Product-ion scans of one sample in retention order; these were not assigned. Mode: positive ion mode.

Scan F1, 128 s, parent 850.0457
pk 283.1515 76, pk 388.8282 107, pk 421.3265 80, pk 425.9417 108, pk 526.8253 56, pk 611.0053 74, pk 627.0147 57, pk 637.1213 80, pk 690.6991 54, pk 720.1996 56, pk 807.9964 999, pk 808.9938 120, pk 809.9993 102, pk 845.6505 72

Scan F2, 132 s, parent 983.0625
pk 457.9803 145, pk 470.2311 73, pk 510.7285 78, pk 558.4573 95, pk 681.7128 102, pk 682.7352 77, pk 715.9162 67, pk 754.7112 83, pk 806.2357 73, pk 816.7846 108, pk 852.2038 75, pk 922.0083 999, pk 923.0060 161, pk 923.0433 322

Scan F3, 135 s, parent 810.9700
pk 186.0710 175, pk 188.0910 735, pk 218.0656 308, pk 236.0872 135, pk 388.1502 292, pk 405.1479 131, pk 421.1458 206, pk 422.1508 209, pk 423.1556 227, pk 508.4320 165, pk 558.9979 136, pk 608.2358 999, pk 609.2252 172, pk 713.0453 200

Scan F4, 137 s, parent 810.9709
pk 170.0792 113, pk 188.0937 999, pk 189.0964 101, pk 204.0859 121, pk 218.0693 189, pk 236.0742 90, pk 405.1481 515, pk 406.1546 100, pk 421.1444 819, pk 423.1526 244, pk 608.2299 996, pk 609.2281 271, pk 643.9672 93, pk 710.3100 150

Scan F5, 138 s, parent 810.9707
pk 170.0801 95, pk 186.0775 88, pk 188.0912 792, pk 189.0941 207, pk 204.0845 221, pk 218.0663 235, pk 387.1464 202, pk 405.1471 355, pk 421.1424 574, pk 422.1483 126, pk 423.1604 226, pk 608.2303 999, pk 609.2244 310, pk 610.2303 88

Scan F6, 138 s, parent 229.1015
pk 181.0962 999, pk 182.0984 256, pk 183.3297 41, pk 212.1218 116

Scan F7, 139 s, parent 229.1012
pk 178.0598 124, pk 179.0812 116, pk 181.0979 999, pk 182.1065 140, pk 185.0567 87

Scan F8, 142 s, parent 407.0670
pk 195.0749 85, pk 215.0289 999, pk 216.0358 185, pk 217.0291 99, pk 233.0367 49, pk 245.0986 109, pk 300.9572 87, pk 303.9690 79, pk 310.1046 116, pk 313.1531 104

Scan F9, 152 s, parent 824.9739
pk 188.0910 668, pk 189.0991 247, pk 210.0946 192, pk 218.0648 199, pk 403.1601 193, pk 405.1550 679, pk 406.1551 195, pk 421.1421 670, pk 423.1627 338, pk 463.1539 157, pk 502.1725 158, pk 608.2285 999, pk 609.2148 377, pk 650.2363 329

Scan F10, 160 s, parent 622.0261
pk 285.0089 74, pk 388.9766 89, pk 393.9744 123, pk 413.9749 76, pk 444.8810 115, pk 471.2380 91, pk 477.0550 78, pk 516.0230 135, pk 553.8755 83, pk 558.0117 69, pk 585.2021 160, pk 588.1684 90, pk 620.2604 70, pk 622.0271 999

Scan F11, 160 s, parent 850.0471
pk 314.1422 69, pk 427.1251 68, pk 436.9345 66, pk 459.3300 87, pk 484.0028 63, pk 490.0589 122, pk 497.9268 72, pk 537.0029 76, pk 661.9346 67, pk 744.9398 77, pk 771.3461 76, pk 808.0038 999, pk 811.8128 65, pk 850.0477 188

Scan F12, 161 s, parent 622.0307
pk 251.1551 146, pk 310.9948 112, pk 359.9804 126, pk 360.9179 105, pk 414.0275 103, pk 428.0828 201, pk 434.0011 106, pk 449.3456 102, pk 540.0178 286, pk 540.1968 127, pk 568.1858 142, pk 598.5079 145, pk 619.2665 183, pk 622.0273 999

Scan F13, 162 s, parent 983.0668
pk 252.9850 88, pk 376.1606 142, pk 560.9482 92, pk 566.2177 90, pk 602.7401 111, pk 613.0510 87, pk 664.5259 103, pk 668.9268 103, pk 694.0397 126, pk 721.3263 135, pk 724.0147 114, pk 767.3914 130, pk 922.0029 999, pk 924.0098 144

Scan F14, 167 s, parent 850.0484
pk 188.1144 151, pk 214.0357 153, pk 219.0781 155, pk 292.1108 208, pk 307.9607 138, pk 331.0530 189, pk 453.1177 149, pk 464.1611 217, pk 623.0919 147, pk 636.1927 149, pk 642.9016 149, pk 661.5048 219, pk 807.9992 999, pk 809.0112 343

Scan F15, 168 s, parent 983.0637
pk 267.1110 75, pk 504.9197 79, pk 654.0322 99, pk 672.0266 100, pk 713.0322 75, pk 720.9225 104, pk 725.9364 119, pk 728.7717 88, pk 776.6988 88, pk 807.6507 81, pk 905.7819 71, pk 922.0077 999, pk 923.0131 352, pk 945.0094 82

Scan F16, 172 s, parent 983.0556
pk 234.1243 117, pk 285.1705 112, pk 292.0617 157, pk 368.8771 143, pk 372.8989 239, pk 448.5195 120, pk 529.1637 120, pk 540.9589 112, pk 678.6153 145, pk 767.7057 145, pk 779.6310 119, pk 829.7164 145, pk 922.0081 999, pk 923.0066 381

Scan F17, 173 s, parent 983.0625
pk 299.0663 104, pk 300.0645 104, pk 412.9272 130, pk 434.4002 145, pk 546.2728 120, pk 636.2856 147, pk 650.1487 115, pk 668.5780 124, pk 670.2580 118, pk 727.6452 183, pk 735.9028 107, pk 737.3462 166, pk 922.0036 999, pk 923.0081 164

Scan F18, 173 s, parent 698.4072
pk 183.1483 582, pk 211.1434 307, pk 215.1346 153, pk 217.1184 999, pk 294.1813 356, pk 300.1576 131, pk 312.1913 910, pk 318.1705 262, pk 365.2246 152, pk 381.2553 130, pk 454.2981 162, pk 510.2853 167, pk 528.3224 191, pk 529.2963 150

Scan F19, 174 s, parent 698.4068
pk 183.1496 153, pk 211.1467 428, pk 217.1186 283, pk 268.1671 182, pk 294.1853 165, pk 300.1610 115, pk 312.1905 999, pk 313.1939 166, pk 318.1646 257, pk 383.2316 144, pk 384.2416 96, pk 510.2961 190, pk 528.2972 315, pk 529.3157 137

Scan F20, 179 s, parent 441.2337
pk 183.1595 145, pk 195.0724 167, pk 199.1405 191, pk 229.1555 999, pk 241.9831 125, pk 244.0958 155, pk 260.0882 139, pk 264.9113 155, pk 289.1250 147, pk 296.1594 139, pk 322.2061 151, pk 337.1985 180, pk 438.2392 461, pk 439.2406 336

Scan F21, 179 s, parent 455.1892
pk 229.0403 52, pk 239.0891 999, pk 240.0947 119, pk 246.0420 52, pk 247.1141 70, pk 269.1126 57, pk 280.9582 50, pk 309.0409 54, pk 337.2012 50, pk 340.4109 67, pk 344.1702 74, pk 366.9365 56, pk 379.0571 57, pk 390.2251 100

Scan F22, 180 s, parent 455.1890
pk 213.1265 102, pk 215.1306 58, pk 231.1024 79, pk 239.0882 999, pk 240.0915 124, pk 283.1104 80, pk 287.0767 50, pk 291.0245 53, pk 302.1524 52, pk 317.0529 85, pk 356.9698 57, pk 386.1766 92, pk 416.9527 53, pk 426.2478 67

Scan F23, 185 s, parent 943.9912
pk 337.1079 183, pk 349.1543 164, pk 351.2388 239, pk 417.4732 233, pk 426.8232 164, pk 483.2258 158, pk 539.4392 170, pk 540.2161 171, pk 613.2397 161, pk 716.4749 225, pk 724.3469 175, pk 731.0814 185, pk 830.1860 174, pk 944.0000 999

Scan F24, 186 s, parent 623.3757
pk 211.1443 182, pk 244.0861 101, pk 246.1075 112, pk 296.1546 157, pk 314.1686 139, pk 316.1845 445, pk 331.9520 128, pk 374.9682 121, pk 413.2392 999, pk 414.2443 366, pk 435.1093 109, pk 467.4800 164, pk 519.2088 106, pk 540.0025 230

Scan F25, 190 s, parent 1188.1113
pk 267.1109 999, pk 268.1146 90, pk 564.9120 182, pk 679.1146 95, pk 714.4438 96, pk 739.5855 94, pk 757.0117 90, pk 794.3897 121, pk 819.1089 95, pk 884.8559 121, pk 922.8086 150, pk 943.9985 619, pk 945.0067 404, pk 975.6613 116

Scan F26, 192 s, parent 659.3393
pk 217.1326 225, pk 229.1196 133, pk 245.1138 999, pk 246.1213 133, pk 267.0467 158, pk 274.1459 178, pk 284.1202 146, pk 316.1671 181, pk 340.9444 200, pk 469.2120 152, pk 479.0623 160, pk 541.2372 141, pk 556.2677 139, pk 657.3168 418

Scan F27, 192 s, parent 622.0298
pk 203.1295 184, pk 213.2048 199, pk 263.1380 262, pk 280.1985 158, pk 353.1938 192, pk 360.1916 378, pk 371.7538 161, pk 379.6569 192, pk 413.2350 524, pk 488.7354 203, pk 520.5443 167, pk 539.9998 182, pk 558.0266 179, pk 622.0330 999

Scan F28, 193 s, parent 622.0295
pk 180.0962 255, pk 209.1289 350, pk 213.1204 426, pk 219.1297 225, pk 227.0960 210, pk 235.1313 192, pk 310.9938 276, pk 315.0200 262, pk 379.2982 225, pk 388.3854 243, pk 411.8626 190, pk 413.2393 295, pk 477.9964 381, pk 622.0219 999

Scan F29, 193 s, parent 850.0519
pk 181.0850 119, pk 232.0898 119, pk 268.1247 190, pk 478.8002 140, pk 554.9369 123, pk 582.0370 142, pk 588.9098 135, pk 596.1573 159, pk 612.7292 124, pk 642.1346 121, pk 642.7868 123, pk 787.2883 152, pk 807.9996 999, pk 809.0012 384

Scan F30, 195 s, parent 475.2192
pk 181.0136 496, pk 185.1644 524, pk 187.0750 552, pk 237.1378 922, pk 251.1550 629, pk 263.1357 999, pk 271.1586 468, pk 291.0245 524, pk 313.1797 692, pk 318.1515 594, pk 336.2395 510, pk 344.2095 867, pk 368.9299 825, pk 381.2274 566

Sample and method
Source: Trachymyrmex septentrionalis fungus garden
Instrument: maXis
Extract: dichloromethane/methanol
Material: fungus garden
Method: C18 reversed phase, ESI, maXis Q-TOF
Dataset: NSF T septentrionalis Fungus Gardens Extracts 01
